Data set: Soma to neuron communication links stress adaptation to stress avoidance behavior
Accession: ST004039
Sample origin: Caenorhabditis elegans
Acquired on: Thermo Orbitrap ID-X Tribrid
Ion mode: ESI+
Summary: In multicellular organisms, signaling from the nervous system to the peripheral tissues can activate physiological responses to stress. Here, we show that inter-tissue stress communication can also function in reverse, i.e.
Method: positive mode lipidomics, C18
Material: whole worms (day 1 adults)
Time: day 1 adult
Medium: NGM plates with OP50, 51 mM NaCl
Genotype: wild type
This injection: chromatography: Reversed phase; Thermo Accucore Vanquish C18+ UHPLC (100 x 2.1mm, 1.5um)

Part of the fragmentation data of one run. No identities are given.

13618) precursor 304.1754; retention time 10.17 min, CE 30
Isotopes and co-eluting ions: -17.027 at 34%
Big peaks (above 25% of base peak) | 117.1996 126.3057 217.1648

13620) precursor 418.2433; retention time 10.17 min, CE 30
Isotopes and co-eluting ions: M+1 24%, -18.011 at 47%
Big peaks (above 25% of base peak) | 66.8831 72.8237 74.3012 76.8982 93.7804 110.8228 119.5484 120.3009 125.1166 339.4990

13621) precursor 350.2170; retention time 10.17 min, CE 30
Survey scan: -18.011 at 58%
Big peaks (above 25% of base peak) | 52.5206 63.4606 67.1607 67.1725 69.1452 86.0065 243.7017 322.6172

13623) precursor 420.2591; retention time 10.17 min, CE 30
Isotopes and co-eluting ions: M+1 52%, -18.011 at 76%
Big peaks (above 25% of base peak) | 58.6821 60.0577 106.7968

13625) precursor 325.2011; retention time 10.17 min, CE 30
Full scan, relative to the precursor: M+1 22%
Big peaks (above 25% of base peak) | 89.0344 104.0375 120.9097 125.9756

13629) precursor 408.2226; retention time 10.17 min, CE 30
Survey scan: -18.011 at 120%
Big peaks (above 25% of base peak) | 52.7042 66.5681 80.5426 85.5979 87.2238 105.0279 163.3098 176.5100 227.9012

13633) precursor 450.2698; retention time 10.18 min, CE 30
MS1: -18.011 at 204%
Big peaks (above 25% of base peak) | 50.1143 66.4318 85.1595 139.7099 168.8844 178.9444 240.3734

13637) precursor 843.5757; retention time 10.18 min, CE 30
Big peaks (above 25% of base peak) | 90.7745 184.0736 201.7464

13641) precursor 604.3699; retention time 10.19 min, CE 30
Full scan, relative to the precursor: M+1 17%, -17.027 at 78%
Big peaks (above 25% of base peak) | 427.2525
Mid-size peaks (5-25%) | 68.8870 233.1356 328.7653 385.7010

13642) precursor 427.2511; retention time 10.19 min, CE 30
Big peaks (above 25% of base peak) | 210.9904 427.2505
Mid-size peaks (5-25%) | 78.0526 104.9540 136.9258 194.9967 265.0694 309.0461 402.4601

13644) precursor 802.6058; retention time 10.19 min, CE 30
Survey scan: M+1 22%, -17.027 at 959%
Big peaks (above 25% of base peak) | 184.0736
Mid-size peaks (5-25%) | 101.5407 341.1765 373.3370

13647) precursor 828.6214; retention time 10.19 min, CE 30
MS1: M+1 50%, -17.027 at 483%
Big peaks (above 25% of base peak) | 184.0734
Mid-size peaks (5-25%) | 177.0619 278.2603 302.9864 327.7991 441.3291 696.3858 770.5741
Small peaks (below 5%) | 184.0533

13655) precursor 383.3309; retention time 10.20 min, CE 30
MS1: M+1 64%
Big peaks (above 25% of base peak) | 84.0806 104.8898 144.8398 300.2321 383.3320

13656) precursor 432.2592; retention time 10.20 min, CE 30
Big peaks (above 25% of base peak) | 62.4686 65.8746 88.3754 101.5606 238.0610 240.3680

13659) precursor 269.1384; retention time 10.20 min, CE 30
Big peaks (above 25% of base peak) | 66.7479 72.7207

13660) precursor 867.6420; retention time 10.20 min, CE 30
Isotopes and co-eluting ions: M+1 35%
Big peaks (above 25% of base peak) | 184.0732
Mid-size peaks (5-25%) | 135.1089 185.0761 436.4647

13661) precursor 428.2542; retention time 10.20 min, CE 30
Big peaks (above 25% of base peak) | 97.1013 154.7454 278.3717 289.8826 428.2525

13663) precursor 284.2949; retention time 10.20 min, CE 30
Big peaks (above 25% of base peak) | 58.0356 77.6032 284.2939

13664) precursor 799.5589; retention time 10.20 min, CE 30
Big peaks (above 25% of base peak) | 184.0730 185.0766 186.0777
Mid-size peaks (5-25%) | 86.0966 146.9821 187.0807 216.7533 632.4749

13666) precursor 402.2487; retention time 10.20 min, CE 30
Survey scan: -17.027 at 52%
Big peaks (above 25% of base peak) | 51.4134 112.4459 138.3676 292.4196

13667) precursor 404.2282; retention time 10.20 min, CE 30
Big peaks (above 25% of base peak) | 62.9180 101.0068 148.8252 248.8647 260.8138

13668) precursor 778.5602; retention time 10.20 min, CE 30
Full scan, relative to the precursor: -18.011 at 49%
Big peaks (above 25% of base peak) | 102.6211 184.0731

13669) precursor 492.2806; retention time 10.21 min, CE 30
Big peaks (above 25% of base peak) | 137.0801 206.8850 346.0215 419.0650 461.3196

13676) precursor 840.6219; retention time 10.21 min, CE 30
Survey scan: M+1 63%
Big peaks (above 25% of base peak) | 184.0733
Mid-size peaks (5-25%) | 151.8793 190.8047 253.0709 404.4625 554.3718 615.7427 685.5447 782.5815

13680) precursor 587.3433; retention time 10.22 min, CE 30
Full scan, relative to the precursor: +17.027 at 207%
Big peaks (above 25% of base peak) | 62.0547 75.4265 85.7557 400.5932 427.2536

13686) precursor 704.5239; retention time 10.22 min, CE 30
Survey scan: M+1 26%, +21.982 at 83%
Big peaks (above 25% of base peak) | 184.0733 207.5244 535.4726

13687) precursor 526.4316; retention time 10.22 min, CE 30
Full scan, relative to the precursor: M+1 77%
Big peaks (above 25% of base peak) | 89.0596 103.1125 133.0860 139.8982 154.0367 165.8567 301.1265 327.1989

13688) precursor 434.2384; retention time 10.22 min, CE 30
Big peaks (above 25% of base peak) | 50.0734 142.5255 316.5961

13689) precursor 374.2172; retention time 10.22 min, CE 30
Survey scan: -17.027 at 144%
Big peaks (above 25% of base peak) | 115.0524

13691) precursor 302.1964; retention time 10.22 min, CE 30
Big peaks (above 25% of base peak) | 55.0954 58.6908 113.6377 121.1542

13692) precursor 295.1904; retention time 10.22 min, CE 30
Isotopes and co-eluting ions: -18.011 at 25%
Big peaks (above 25% of base peak) | 109.1012 157.3990

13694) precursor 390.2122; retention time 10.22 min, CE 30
Big peaks (above 25% of base peak) | 149.0231
Mid-size peaks (5-25%) | 79.8621 108.5591

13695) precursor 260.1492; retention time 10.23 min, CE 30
Big peaks (above 25% of base peak) | 54.3565 81.5687 98.1660 105.9929 114.7129 198.4743

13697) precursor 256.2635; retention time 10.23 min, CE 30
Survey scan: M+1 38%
Big peaks (above 25% of base peak) | 256.2638
Mid-size peaks (5-25%) | 86.3013 122.3563 157.2946 168.8893 191.3215

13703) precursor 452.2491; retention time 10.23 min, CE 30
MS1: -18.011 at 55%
Big peaks (above 25% of base peak) | 51.9464 86.0822 102.8599 329.7842 389.4104

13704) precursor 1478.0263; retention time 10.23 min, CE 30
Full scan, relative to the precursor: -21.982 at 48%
Big peaks (above 25% of base peak) | 177.1718 184.0729 237.2267 529.7407 566.4906 904.0563

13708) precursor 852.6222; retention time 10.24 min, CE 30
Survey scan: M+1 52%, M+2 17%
Big peaks (above 25% of base peak) | 184.0732
Mid-size peaks (5-25%) | 794.5721

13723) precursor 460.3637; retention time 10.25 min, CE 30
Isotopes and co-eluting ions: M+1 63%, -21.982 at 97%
Big peaks (above 25% of base peak) | 53.8932 158.8439 342.1917 415.4099 416.6718

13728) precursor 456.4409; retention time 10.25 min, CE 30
Big peaks (above 25% of base peak) | 55.1892 62.8718 80.8564 104.3094 271.3115 408.7371

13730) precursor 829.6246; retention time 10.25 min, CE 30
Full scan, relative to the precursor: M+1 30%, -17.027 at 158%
Big peaks (above 25% of base peak) | 146.9818 184.0732 647.4998 771.4898
Mid-size peaks (5-25%) | 185.0771 247.2582 625.5177

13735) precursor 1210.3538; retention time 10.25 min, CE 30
Big peaks (above 25% of base peak) | 184.0729
Mid-size peaks (5-25%) | 146.9820 182.0104 357.3968 634.4891 822.1895 943.0561 1142.0182

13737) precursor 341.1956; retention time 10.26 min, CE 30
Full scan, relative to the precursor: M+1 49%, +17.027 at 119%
Big peaks (above 25% of base peak) | 56.2420 81.0613 112.7302 210.5409 214.4353

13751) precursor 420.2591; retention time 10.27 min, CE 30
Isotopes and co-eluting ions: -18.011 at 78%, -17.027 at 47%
Big peaks (above 25% of base peak) | 64.6810 120.5004 166.7763 264.2279 351.8524 361.4567

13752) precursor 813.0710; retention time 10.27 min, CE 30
Big peaks (above 25% of base peak) | 184.0733 185.0768 186.0773
Mid-size peaks (5-25%) | 86.0966 146.9819 187.0814
Small peaks (below 5%) | 185.0963 278.7234 571.7531 633.4916

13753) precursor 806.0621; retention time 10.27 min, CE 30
Big peaks (above 25% of base peak) | 184.0732
Mid-size peaks (5-25%) | 86.0962 146.9816 622.4857

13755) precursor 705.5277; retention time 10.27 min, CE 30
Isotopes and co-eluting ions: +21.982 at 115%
Big peaks (above 25% of base peak) | 121.0148 184.0740 536.4753 612.6323

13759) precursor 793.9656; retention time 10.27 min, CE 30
Big peaks (above 25% of base peak) | 184.0733
Small peaks (below 5%) | 86.0963

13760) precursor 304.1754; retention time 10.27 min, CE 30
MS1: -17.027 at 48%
Big peaks (above 25% of base peak) | 55.3238 70.6355 101.4064 211.9373

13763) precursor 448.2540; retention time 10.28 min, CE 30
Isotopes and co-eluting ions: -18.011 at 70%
Big peaks (above 25% of base peak) | 50.8277 63.7508 159.3910 281.8672

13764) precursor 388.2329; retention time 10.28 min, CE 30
Big peaks (above 25% of base peak) | 70.7843 75.3901 127.8409 167.4399 329.4284

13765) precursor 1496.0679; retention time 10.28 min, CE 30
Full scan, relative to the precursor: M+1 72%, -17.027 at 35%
Big peaks (above 25% of base peak) | 184.0732
Mid-size peaks (5-25%) | 732.5683 794.5735
Small peaks (below 5%) | 1149.7965

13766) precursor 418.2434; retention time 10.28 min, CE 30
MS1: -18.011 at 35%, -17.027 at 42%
Big peaks (above 25% of base peak) | 70.7688 101.1949 134.9318 157.2583 163.6185 187.7755 201.4600

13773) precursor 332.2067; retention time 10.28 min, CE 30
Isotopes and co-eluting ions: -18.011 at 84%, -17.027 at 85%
Big peaks (above 25% of base peak) | 50.0881 71.2992 90.0428

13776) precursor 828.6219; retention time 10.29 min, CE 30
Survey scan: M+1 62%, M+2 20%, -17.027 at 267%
Big peaks (above 25% of base peak) | 184.0731
Mid-size peaks (5-25%) | 770.5729
Small peaks (below 5%) | 289.3225 645.4882

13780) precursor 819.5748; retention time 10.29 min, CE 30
Big peaks (above 25% of base peak) | 184.0732
Small peaks (below 5%) | 86.0960 170.0577 650.5242

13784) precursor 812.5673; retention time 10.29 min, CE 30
Big peaks (above 25% of base peak) | 184.0731 185.0761 186.0776
Mid-size peaks (5-25%) | 86.0963
Small peaks (below 5%) | 112.0413 125.0000 146.9809 187.0819 647.5057

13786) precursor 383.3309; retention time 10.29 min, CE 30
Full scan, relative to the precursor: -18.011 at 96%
Big peaks (above 25% of base peak) | 234.2464 383.3311
Mid-size peaks (5-25%) | 149.0351 291.1697

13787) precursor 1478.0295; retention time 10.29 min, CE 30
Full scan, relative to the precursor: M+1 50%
Big peaks (above 25% of base peak) | 184.0733
Mid-size peaks (5-25%) | 297.3181 328.8223 458.7592

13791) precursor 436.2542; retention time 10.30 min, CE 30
Big peaks (above 25% of base peak) | 58.0024 84.8757 84.9360 157.9684 399.1222

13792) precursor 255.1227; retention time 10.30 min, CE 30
Big peaks (above 25% of base peak) | 53.4944 55.5473 65.1601 68.6258 85.6875 91.2783 120.8660 149.1859

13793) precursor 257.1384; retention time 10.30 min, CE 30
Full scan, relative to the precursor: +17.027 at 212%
Big peaks (above 25% of base peak) | 86.9682

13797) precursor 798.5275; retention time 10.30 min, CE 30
Big peaks (above 25% of base peak) | 184.0730 185.0766 186.0773
Mid-size peaks (5-25%) | 86.0965
Small peaks (below 5%) | 136.9440 187.0810 733.4652

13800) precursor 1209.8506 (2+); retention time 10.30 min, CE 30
Big peaks (above 25% of base peak) | 184.0735 268.9659 711.0566 1047.7394 1453.4207
Mid-size peaks (5-25%) | 173.6357

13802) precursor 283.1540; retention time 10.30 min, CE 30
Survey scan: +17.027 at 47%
Big peaks (above 25% of base peak) | 55.4419 72.6737 234.5949 237.4941

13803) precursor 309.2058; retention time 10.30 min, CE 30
Big peaks (above 25% of base peak) | 52.8392 55.0718 55.1574 59.3479 101.6893 102.8153

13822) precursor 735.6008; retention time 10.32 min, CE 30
Big peaks (above 25% of base peak) | 184.0730
Mid-size peaks (5-25%) | 185.0767 186.0775
Small peaks (below 5%) | 101.7880 212.4619

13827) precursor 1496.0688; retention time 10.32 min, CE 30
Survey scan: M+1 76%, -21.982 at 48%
Big peaks (above 25% of base peak) | 184.0733
Mid-size peaks (5-25%) | 185.0768 208.2623 795.5801 826.0436
Small peaks (below 5%) | 444.5450 865.0288

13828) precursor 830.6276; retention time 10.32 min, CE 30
Big peaks (above 25% of base peak) | 146.9817 647.5012 771.4938
Mid-size peaks (5-25%) | 184.0728 625.5178 648.5032
Small peaks (below 5%) | 95.0853 489.2366 647.6453 772.4993

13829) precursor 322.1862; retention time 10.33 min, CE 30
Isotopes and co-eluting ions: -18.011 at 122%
Big peaks (above 25% of base peak) | 70.4908 72.7264 104.8043 155.9451 205.0139 222.9054

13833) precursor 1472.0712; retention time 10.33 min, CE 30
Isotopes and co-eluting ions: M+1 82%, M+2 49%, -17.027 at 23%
Big peaks (above 25% of base peak) | 184.0734
Mid-size peaks (5-25%) | 185.0768
Small peaks (below 5%) | 184.0524 316.8106 558.6760 770.5739

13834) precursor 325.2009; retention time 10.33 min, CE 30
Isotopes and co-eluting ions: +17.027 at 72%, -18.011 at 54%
Big peaks (above 25% of base peak) | 52.5792 69.3790 117.4615 127.8675 161.4295

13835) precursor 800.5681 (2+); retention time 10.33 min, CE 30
Big peaks (above 25% of base peak) | 184.0734
Mid-size peaks (5-25%) | 153.6059 209.4796 527.3179

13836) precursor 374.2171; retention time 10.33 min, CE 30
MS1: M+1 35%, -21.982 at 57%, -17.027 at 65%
Big peaks (above 25% of base peak) | 88.1116 111.9335 211.3044 262.4614 282.1404

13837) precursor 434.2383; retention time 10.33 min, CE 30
Big peaks (above 25% of base peak) | 51.1990 88.1117 95.9573 97.1018 125.6662 195.4866

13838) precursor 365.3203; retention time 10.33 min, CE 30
Big peaks (above 25% of base peak) | 50.2570 68.9699 260.1310 365.3221

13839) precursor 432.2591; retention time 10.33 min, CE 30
Big peaks (above 25% of base peak) | 53.7573 59.7226 64.1508 80.6761 88.1116 109.4121 173.6792 270.6324 294.5607 325.1643

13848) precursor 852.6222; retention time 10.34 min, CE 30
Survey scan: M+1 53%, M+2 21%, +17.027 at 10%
Big peaks (above 25% of base peak) | 184.0732
Mid-size peaks (5-25%) | 184.0932
Small peaks (below 5%) | 99.3202 106.3790 118.7090 119.6083 124.7602 137.2476 322.8043

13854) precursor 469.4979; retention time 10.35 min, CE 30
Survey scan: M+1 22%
Big peaks (above 25% of base peak) | 51.7940 61.6178 61.7827 87.8161 365.4217

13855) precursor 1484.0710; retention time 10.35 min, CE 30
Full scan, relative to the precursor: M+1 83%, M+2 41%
Big peaks (above 25% of base peak) | 184.0732
Small peaks (below 5%) | 185.0759 593.2822 1034.6343

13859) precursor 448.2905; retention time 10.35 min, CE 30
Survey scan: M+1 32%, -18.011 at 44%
Big peaks (above 25% of base peak) | 64.5358 74.0184 74.1502 75.4264 159.3785 296.5314

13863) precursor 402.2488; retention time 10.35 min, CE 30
Big peaks (above 25% of base peak) | 119.8485 216.1377 338.1121 400.2575

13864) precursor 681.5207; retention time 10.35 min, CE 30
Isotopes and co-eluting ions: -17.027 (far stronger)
Big peaks (above 25% of base peak) | 119.0854 143.8923 216.1341 218.1051 454.4988

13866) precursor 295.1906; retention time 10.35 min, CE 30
Big peaks (above 25% of base peak) | 56.2207 57.4148 79.7389

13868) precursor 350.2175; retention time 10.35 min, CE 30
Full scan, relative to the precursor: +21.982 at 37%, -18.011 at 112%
Big peaks (above 25% of base peak) | 85.2099 111.8083 127.8828 128.1471 243.3372 291.2994

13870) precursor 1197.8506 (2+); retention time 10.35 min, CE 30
Big peaks (above 25% of base peak) | 184.0738 240.2338 310.3913

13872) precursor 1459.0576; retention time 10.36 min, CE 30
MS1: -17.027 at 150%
Big peaks (above 25% of base peak) | 184.0728
Mid-size peaks (5-25%) | 195.2763 591.3999 1040.8689

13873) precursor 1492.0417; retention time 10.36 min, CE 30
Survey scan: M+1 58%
Big peaks (above 25% of base peak) | 161.5529 184.0730 401.9188 529.0541

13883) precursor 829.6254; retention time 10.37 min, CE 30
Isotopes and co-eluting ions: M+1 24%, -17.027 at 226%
Big peaks (above 25% of base peak) | 146.9816 647.5007 771.4902
Mid-size peaks (5-25%) | 184.0730 625.5189
Small peaks (below 5%) | 185.0775 294.2139 476.3555 489.2423 647.3593

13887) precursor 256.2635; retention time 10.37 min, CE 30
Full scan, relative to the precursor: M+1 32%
Big peaks (above 25% of base peak) | 256.2633
Mid-size peaks (5-25%) | 58.6513 137.1871 213.1224

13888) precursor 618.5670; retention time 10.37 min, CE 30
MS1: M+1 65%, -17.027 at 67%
Big peaks (above 25% of base peak) | 71.9379 91.1016 459.2910 526.9879

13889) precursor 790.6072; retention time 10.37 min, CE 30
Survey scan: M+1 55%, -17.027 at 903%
Big peaks (above 25% of base peak) | 184.0734
Mid-size peaks (5-25%) | 86.0570 86.0955 130.0224 205.1481 337.6642 545.3345

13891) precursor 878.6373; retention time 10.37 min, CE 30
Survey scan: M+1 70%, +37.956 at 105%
Big peaks (above 25% of base peak) | 184.0735
Mid-size peaks (5-25%) | 113.1123 116.9300 487.9451 604.7065

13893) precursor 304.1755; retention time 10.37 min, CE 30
Big peaks (above 25% of base peak) | 114.8261 125.0791

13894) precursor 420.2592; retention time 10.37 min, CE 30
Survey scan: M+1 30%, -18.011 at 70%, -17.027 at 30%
Big peaks (above 25% of base peak) | 51.8934 53.9595 109.2858 112.4187 127.2152 357.3171

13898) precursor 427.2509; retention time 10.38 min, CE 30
Big peaks (above 25% of base peak) | 92.2845 95.4025 114.1317 197.9409 401.1212

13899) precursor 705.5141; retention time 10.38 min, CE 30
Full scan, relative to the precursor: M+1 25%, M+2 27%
Big peaks (above 25% of base peak) | 184.0732
Small peaks (below 5%) | 127.0755 168.8269 179.8924 499.0699

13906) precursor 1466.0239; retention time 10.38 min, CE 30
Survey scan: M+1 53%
Big peaks (above 25% of base peak) | 561.4925 623.5029 624.4985 923.8638 1380.3789

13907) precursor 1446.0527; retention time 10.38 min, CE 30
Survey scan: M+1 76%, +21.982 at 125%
Big peaks (above 25% of base peak) | 184.0735
Mid-size peaks (5-25%) | 153.0791 369.7890 560.7547 578.5801

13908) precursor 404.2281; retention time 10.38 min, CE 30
Big peaks (above 25% of base peak) | 127.6275 160.6309 242.7546

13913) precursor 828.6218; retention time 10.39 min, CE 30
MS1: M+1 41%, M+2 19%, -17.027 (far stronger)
Big peaks (above 25% of base peak) | 184.0732
Mid-size peaks (5-25%) | 229.1653 504.3420 526.3356 527.3361 567.9296
